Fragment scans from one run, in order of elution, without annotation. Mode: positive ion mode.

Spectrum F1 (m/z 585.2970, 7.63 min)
112.118;0.10
154.090;0.13
185.115;0.09
227.123;0.12
267.139;0.14
269.126;0.09
344.879;0.11
398.175;0.11
398.228;0.10
431.068;0.09
471.327;0.10
544.137;0.15
544.156;0.14
585.300;1.00

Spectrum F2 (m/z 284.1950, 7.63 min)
95.095;0.23
110.098;0.21
111.080;0.19
138.090;1.00
138.102;0.36
139.096;0.18
156.047;0.14
183.083;0.24
192.111;0.11
198.129;0.18
212.147;0.13
239.187;0.32
241.204;0.11
268.280;0.13

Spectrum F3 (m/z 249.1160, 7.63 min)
57.939;0.85
81.078;1.00
95.090;0.49
109.062;0.76
124.097;0.43
131.082;0.60
161.047;0.72
188.070;0.40
219.116;0.39
221.118;0.51
221.127;0.39
234.126;0.57
235.128;0.61
235.139;0.51

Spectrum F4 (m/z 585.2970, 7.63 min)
246.151;0.37
247.133;0.87
313.144;0.89
327.205;0.41
406.751;0.45
423.218;0.59
430.667;0.76
461.300;1.00
522.114;0.38
523.273;0.35
525.243;0.44
545.114;0.50
553.319;0.41
562.854;0.66

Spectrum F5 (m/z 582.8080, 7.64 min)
133.084;0.10
133.093;0.10
231.054;0.13
302.204;0.11
304.200;0.12
371.169;0.11
375.755;0.20
399.662;0.23
494.955;0.12
518.951;0.11
543.152;0.24
574.305;0.11
574.357;0.15
582.810;1.00

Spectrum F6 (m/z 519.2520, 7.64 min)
249.062;0.55
249.226;0.75
274.152;0.69
290.207;0.51
328.207;0.60
329.735;0.65
346.291;0.51
346.663;0.62
390.313;0.65
417.275;0.80
463.138;1.00
463.784;0.51
481.272;0.51
501.264;0.91

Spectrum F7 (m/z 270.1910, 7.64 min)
95.088;0.72
116.107;0.43
131.094;0.57
145.106;1.00
150.108;0.43
152.007;0.55
163.106;0.45
171.107;0.52
182.108;0.60
199.152;0.50
215.112;0.52
228.148;0.88
252.179;0.42
252.232;0.43

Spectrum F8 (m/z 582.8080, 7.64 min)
127.079;0.41
237.129;0.42
255.191;0.44
305.162;0.43
348.229;0.51
395.668;0.51
428.164;0.64
479.344;0.41
505.931;0.49
539.276;0.38
541.269;0.48
543.143;1.00
565.340;0.37
565.845;0.40

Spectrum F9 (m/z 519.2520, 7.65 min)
132.087;0.40
181.054;0.48
193.127;0.40
201.121;0.42
207.166;0.44
275.150;0.42
319.103;0.45
362.320;1.00
378.167;0.73
389.167;0.56
394.275;0.45
421.275;0.55
445.289;0.47
511.286;0.79

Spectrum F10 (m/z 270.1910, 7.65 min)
83.054;0.32
115.050;0.49
118.040;0.33
143.100;0.59
173.124;0.46
185.118;1.00
196.103;0.35
212.124;0.40
213.156;0.35
213.165;0.51
239.048;0.32
240.089;0.38
242.126;0.38
246.055;0.46

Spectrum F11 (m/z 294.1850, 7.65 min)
92.068;0.49
109.035;0.37
122.993;0.61
152.073;0.40
163.113;0.40
183.103;0.47
196.127;0.67
208.046;0.51
209.119;0.53
210.140;1.00
225.069;0.38
250.159;0.44
253.169;0.40
276.195;0.58

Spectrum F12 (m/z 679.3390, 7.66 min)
116.063;0.39
165.130;0.45
273.141;0.72
281.126;0.42
283.208;0.39
295.195;0.44
301.116;0.38
344.103;0.41
403.222;0.39
424.212;0.50
498.036;0.44
594.349;0.42
614.337;1.00
621.794;0.42

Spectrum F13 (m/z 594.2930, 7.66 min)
91.058;0.65
159.017;0.86
213.967;0.51
219.022;0.51
321.161;1.00
351.207;0.65
355.069;0.57
375.254;0.53
377.940;0.53
380.112;0.69
385.893;0.59
483.253;0.57
551.120;0.53
573.322;0.51

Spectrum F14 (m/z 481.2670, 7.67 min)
112.113;0.97
141.098;0.63
201.064;0.84
231.120;0.63
239.094;0.72
257.094;0.58
269.153;0.58
293.211;0.77
336.983;0.60
390.804;0.70
407.229;0.60
427.340;0.70
442.188;1.00
472.241;0.86

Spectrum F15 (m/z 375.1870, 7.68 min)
168.136;0.35
182.135;0.44
191.117;1.00
203.086;0.36
222.154;0.48
223.133;0.38
235.092;0.51
264.253;0.56
264.274;0.48
282.280;0.90
303.073;0.37
317.186;0.40
333.231;0.46
334.028;0.33

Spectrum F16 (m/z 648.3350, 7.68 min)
149.097;0.50
251.096;0.47
307.159;0.50
327.149;1.00
335.205;0.42
354.056;0.45
359.190;0.40
411.102;0.53
439.348;0.42
562.098;0.42
591.061;0.47
619.324;0.63
619.345;0.47
619.843;0.48

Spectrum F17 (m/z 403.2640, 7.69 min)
119.089;0.25
193.134;0.22
236.998;0.24
257.127;0.48
267.158;0.30
295.167;0.40
311.176;0.57
322.240;0.27
323.007;1.00
323.150;0.48
334.257;0.22
363.040;0.31
363.278;0.23
375.223;0.29

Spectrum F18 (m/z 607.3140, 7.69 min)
99.992;0.05
185.016;0.04
195.106;0.03
268.238;0.04
273.147;0.04
299.055;0.04
301.083;0.04
329.140;1.00
330.140;0.12
330.155;0.09
426.265;0.04
432.227;0.06
441.092;0.04
557.371;0.04

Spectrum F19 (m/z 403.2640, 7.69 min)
100.115;0.47
152.058;0.31
175.109;0.46
231.114;0.53
243.014;0.60
249.148;0.35
262.975;0.32
263.074;0.40
267.154;0.41
267.164;0.46
333.289;1.00
357.242;0.30
385.191;0.48
403.259;0.64

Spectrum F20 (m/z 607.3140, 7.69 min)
99.991;0.06
210.135;0.09
279.245;0.06
301.084;0.03
322.805;0.04
329.137;1.00
329.154;0.13
330.143;0.22
523.224;0.05
561.224;0.04
563.243;0.05
566.591;0.05
588.322;0.04
607.313;0.17

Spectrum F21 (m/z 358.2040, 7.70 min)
99.049;0.65
100.117;0.73
113.092;0.41
129.014;0.80
139.014;0.59
171.121;0.33
185.080;1.00
188.949;0.33
230.855;0.61
237.016;0.48
257.085;0.35
303.887;0.44
313.062;0.39
313.078;0.45

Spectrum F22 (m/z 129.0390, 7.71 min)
78.047;0.98
95.951;0.56
102.042;1.00
103.048;0.51
103.053;0.51
125.037;0.42
126.045;0.44
127.046;0.47
127.057;0.58

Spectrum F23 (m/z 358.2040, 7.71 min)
122.059;0.64
136.064;0.81
153.090;0.83
157.013;0.55
177.065;0.60
179.075;0.64
216.863;0.64
235.142;0.68
241.131;0.57
244.033;1.00
259.055;0.64
276.981;0.55
285.169;0.62
341.672;0.68

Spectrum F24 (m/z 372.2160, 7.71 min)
73.885;0.15
161.134;0.13
184.075;0.15
205.090;0.29
219.104;0.15
221.133;0.16
248.175;0.16
254.061;0.13
268.036;0.29
278.256;0.19
301.114;0.18
331.138;1.00
331.156;0.20
356.218;0.72

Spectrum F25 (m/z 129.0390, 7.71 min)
77.041;0.10
102.046;0.09
102.052;0.27
103.047;0.14
103.054;0.46
126.046;0.11
127.050;0.43
127.057;1.00

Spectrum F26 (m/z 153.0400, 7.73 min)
58.064;0.09
58.070;0.09
59.072;0.10
71.993;0.09
79.052;0.09
91.057;0.10
97.950;0.09
115.056;0.10
126.050;0.10
127.055;1.00
128.061;0.09
150.047;0.10
151.053;0.89
151.061;0.86

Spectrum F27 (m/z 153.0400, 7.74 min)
70.991;0.53
91.055;0.16
100.964;0.15
112.082;0.14
115.052;0.25
124.964;0.15
126.045;0.13
126.051;0.27
126.967;0.15
127.053;0.43
128.057;0.26
128.065;0.13
150.047;0.26
151.054;1.00

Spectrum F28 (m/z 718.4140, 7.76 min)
99.049;0.34
133.085;0.45
133.093;0.43
251.183;0.39
313.167;0.66
415.732;1.00
485.136;0.56
510.778;0.41
631.758;0.34
633.042;0.41
649.660;0.52
658.675;0.47
698.029;0.35
710.794;0.37

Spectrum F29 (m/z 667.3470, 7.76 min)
199.114;0.03
253.142;0.04
349.177;0.03
379.187;0.07
414.117;0.04
489.270;0.03
555.376;0.04
587.248;0.04
634.333;0.03
638.320;0.05
643.337;0.04
650.246;0.05
650.376;0.04
667.354;1.00

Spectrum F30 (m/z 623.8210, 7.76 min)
83.085;0.70
119.090;1.00
210.121;0.67
233.078;0.65
233.118;1.00
269.118;0.70
413.129;0.79
449.940;0.65
465.317;0.65
466.284;0.70
473.506;0.93
524.245;0.84
525.288;0.67
592.133;0.86

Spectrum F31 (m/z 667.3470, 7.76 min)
89.059;0.46
130.044;0.40
144.082;0.49
171.076;0.49
193.117;0.44
266.104;0.65
304.071;0.40
362.985;0.36
495.260;0.67
523.296;0.38
616.278;0.42
627.399;0.57
650.873;0.40
658.357;1.00

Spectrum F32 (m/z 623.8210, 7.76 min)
101.069;0.12
146.031;0.07
185.098;0.26
271.109;0.06
283.242;0.08
332.169;0.07
334.196;0.08
346.199;0.09
353.174;0.07
379.062;0.07
467.963;0.08
543.161;0.07
582.419;0.08
623.827;1.00

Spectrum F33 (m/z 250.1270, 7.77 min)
91.056;0.22
93.068;0.20
135.078;0.20
148.036;0.64
149.911;0.24
163.060;0.23
176.072;0.24
191.094;0.27
210.091;0.21
219.116;0.17
221.121;0.19
235.138;1.00
236.132;0.22
236.140;0.21

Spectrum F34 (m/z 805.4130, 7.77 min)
102.054;0.03
442.278;0.03
567.183;0.03
617.382;0.03
630.711;0.03
636.076;0.03
676.916;0.03
680.683;0.03
693.246;0.05
720.615;0.03
724.977;0.04
738.853;0.04
788.240;0.03
805.418;1.00

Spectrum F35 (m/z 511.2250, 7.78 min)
168.112;0.21
177.152;0.22
284.216;0.19
294.083;0.18
327.140;0.16
332.178;0.27
338.000;0.16
365.173;0.19
420.302;0.14
466.227;0.20
493.266;0.38
493.296;0.14
494.234;0.19
511.231;1.00

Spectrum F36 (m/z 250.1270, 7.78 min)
95.096;0.15
105.072;0.14
125.031;0.27
145.100;0.14
204.103;0.17
220.113;0.14
221.121;0.65
222.125;0.14
222.135;0.25
234.130;0.14
235.123;0.24
235.132;1.00
235.150;0.16
236.149;0.15

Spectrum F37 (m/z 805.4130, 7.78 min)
115.075;0.03
193.121;0.04
253.159;0.04
363.204;0.05
407.253;0.04
562.260;0.04
578.302;0.09
593.326;0.03
641.810;0.05
697.003;0.05
720.824;0.05
724.959;0.03
765.338;0.04
805.421;1.00

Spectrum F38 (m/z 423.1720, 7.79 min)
108.053;0.33
116.108;0.32
147.081;0.35
170.029;0.40
170.110;0.42
186.117;0.43
187.120;0.36
189.034;1.00
223.098;0.46
237.062;0.37
245.158;0.36
312.080;0.39
320.302;0.32
324.128;0.55

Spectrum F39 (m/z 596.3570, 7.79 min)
140.047;0.40
141.094;0.45
222.062;0.53
247.092;0.71
282.211;0.35
301.002;0.32
382.104;0.35
416.401;1.00
417.410;0.35
425.730;0.33
428.133;0.40
460.758;0.35
490.161;0.33
570.948;0.37

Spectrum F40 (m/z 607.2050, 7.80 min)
79.058;0.09
144.089;0.08
185.011;0.10
217.121;0.10
295.140;0.18
301.075;0.09
329.137;1.00
329.152;0.34
330.149;0.10
367.122;0.07
406.686;0.09
500.729;0.08
504.894;0.16
567.277;0.37

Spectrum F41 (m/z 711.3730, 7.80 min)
117.095;0.07
370.214;0.05
401.211;0.05
401.236;0.05
404.196;0.07
422.331;0.05
452.253;0.05
527.563;0.06
552.297;0.07
627.306;0.04
667.389;0.05
671.307;0.05
695.401;0.05
711.376;1.00

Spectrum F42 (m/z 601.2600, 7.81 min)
135.123;0.03
224.060;0.04
295.121;0.10
295.135;0.17
296.142;0.07
329.137;1.00
330.134;0.05
330.161;0.04
394.358;0.06
430.782;0.03
453.114;0.03
489.660;0.03
516.231;0.03
561.260;0.10

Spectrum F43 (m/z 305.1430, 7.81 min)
84.046;0.29
98.071;1.00
105.035;0.25
107.090;0.21
121.102;0.23
147.120;0.41
167.114;0.21
171.117;0.21
177.156;0.29
207.072;0.24
227.144;0.22
243.176;0.29
265.156;0.36
288.111;0.35

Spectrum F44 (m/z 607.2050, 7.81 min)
293.146;0.11
295.137;0.15
296.130;0.08
301.087;0.16
329.135;0.73
330.137;0.10
365.175;0.07
377.206;0.09
378.150;0.14
450.234;0.09
527.724;0.08
567.147;0.08
567.273;1.00
567.313;0.09

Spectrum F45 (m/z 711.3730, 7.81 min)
177.121;0.07
403.215;0.05
425.129;0.04
441.290;0.04
506.226;0.07
508.302;0.13
519.292;0.04
563.383;0.04
585.678;0.04
589.254;0.04
594.344;0.05
648.937;0.04
695.407;0.07
711.383;1.00

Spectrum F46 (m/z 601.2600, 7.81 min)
295.133;0.31
329.136;1.00
330.138;0.13
355.081;0.07
363.127;0.07
453.122;0.10
454.131;0.11
473.276;0.05
478.951;0.05
561.253;0.38
561.278;0.14
570.263;0.09
583.296;0.08
601.266;0.05

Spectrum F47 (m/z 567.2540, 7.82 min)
149.026;0.02
157.056;0.01
263.137;0.03
295.131;1.00
296.136;0.14
418.215;0.01
449.194;0.02
464.507;0.01
486.704;0.01
521.239;0.01
550.409;0.01

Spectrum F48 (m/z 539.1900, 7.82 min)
175.073;0.09
181.122;0.12
182.122;0.15
195.102;0.11
281.103;0.74
367.139;1.00
415.760;0.09
424.213;0.08
453.164;0.17
453.180;0.19
453.193;0.22
493.315;0.12
499.331;0.18
530.273;0.15

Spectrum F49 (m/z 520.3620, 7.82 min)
87.052;0.13
214.248;0.91
214.260;1.00
215.257;0.16
327.167;0.14
371.660;0.15
398.710;0.12
405.249;0.12
407.243;0.14
475.200;0.21
479.255;0.26
485.314;0.15
492.239;0.29
520.356;0.26

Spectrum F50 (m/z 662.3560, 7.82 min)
89.068;0.61
215.085;0.61
251.103;0.33
289.115;0.92
421.162;0.55
539.262;0.52
539.283;0.59
578.347;0.35
580.230;0.81
581.229;1.00
582.322;0.35
618.366;0.42
621.213;0.65
622.234;0.42

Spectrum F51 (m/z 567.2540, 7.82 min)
203.034;0.03
275.178;0.02
279.104;0.01
295.132;1.00
295.159;0.02
296.137;0.12
337.652;0.01
443.805;0.01
469.396;0.02
472.207;0.01
485.183;0.01
527.310;0.01
532.276;0.02
549.883;0.01

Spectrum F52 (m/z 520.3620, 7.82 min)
210.154;0.24
214.251;0.68
214.261;1.00
215.251;0.46
280.217;0.31
428.130;0.39
454.222;0.26
469.697;0.27
479.000;0.26
482.228;0.21
492.235;0.46
492.258;0.26
503.299;0.33
512.252;0.33

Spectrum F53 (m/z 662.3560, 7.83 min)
149.021;0.24
215.090;0.36
237.123;0.35
258.009;0.12
265.107;0.24
416.198;0.13
539.287;0.18
575.773;0.13
580.236;0.23
581.226;0.34
581.251;0.19
581.270;0.17
622.366;0.16
662.358;1.00

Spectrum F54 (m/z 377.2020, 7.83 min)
104.014;0.04
153.003;0.03
180.184;0.07
195.118;0.08
196.115;0.06
231.148;0.05
251.130;0.03
295.134;1.00
296.131;0.20
296.143;0.18
313.150;0.06
330.332;0.05
337.126;0.05
337.224;0.05

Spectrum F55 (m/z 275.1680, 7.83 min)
81.076;0.23
105.034;1.00
105.042;0.21
105.071;0.28
106.037;0.22
123.044;0.38
129.071;0.32
133.101;0.22
143.090;0.27
147.079;0.25
147.116;0.21
155.086;0.97
183.079;0.40
195.039;0.21

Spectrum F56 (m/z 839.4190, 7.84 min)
103.072;0.07
274.095;0.07
295.136;0.07
367.161;0.12
567.273;1.00
567.295;0.30
568.275;0.13
690.368;0.13
740.161;0.09
766.797;0.08
776.339;0.08
793.329;0.08
834.067;0.07
839.410;0.73

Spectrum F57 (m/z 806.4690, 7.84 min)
89.060;0.47
133.090;0.41
185.086;0.28
265.181;0.27
313.166;1.00
331.174;0.45
331.186;0.55
463.249;0.30
483.237;0.28
515.236;0.44
537.297;0.30
557.237;0.30
574.823;0.43
789.455;0.30

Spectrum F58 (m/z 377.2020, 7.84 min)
110.074;0.06
121.036;0.03
189.086;0.03
196.114;0.04
202.117;0.04
213.165;0.04
238.083;0.03
252.244;0.03
295.133;1.00
296.127;0.06
296.144;0.07
307.194;0.05
314.046;0.03
333.240;0.04

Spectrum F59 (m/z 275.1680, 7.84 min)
105.035;1.00
105.071;0.18
106.077;0.20
129.070;0.61
133.100;0.38
142.082;0.19
145.104;0.24
147.082;0.57
155.090;0.74
169.101;0.21
176.130;0.19
199.163;0.35
230.104;0.20
260.147;0.29

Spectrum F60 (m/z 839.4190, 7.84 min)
381.400;0.13
424.964;0.08
567.280;1.00
568.283;0.22
587.812;0.08
590.246;0.08
591.207;0.07
606.343;0.10
736.430;0.07
748.416;0.13
750.629;0.09
773.033;0.16
821.649;0.09
839.410;0.52

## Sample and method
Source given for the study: cover crops
Preparation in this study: Root exudates analyzed by UPLC coupled to Xevo G2-XS Q-TOF mass spectrometer in fast DDA mode.
Sample: material: root exudate
Study: CoverCrop RootExudates LCMS/MS DDA
Tags: cover crops
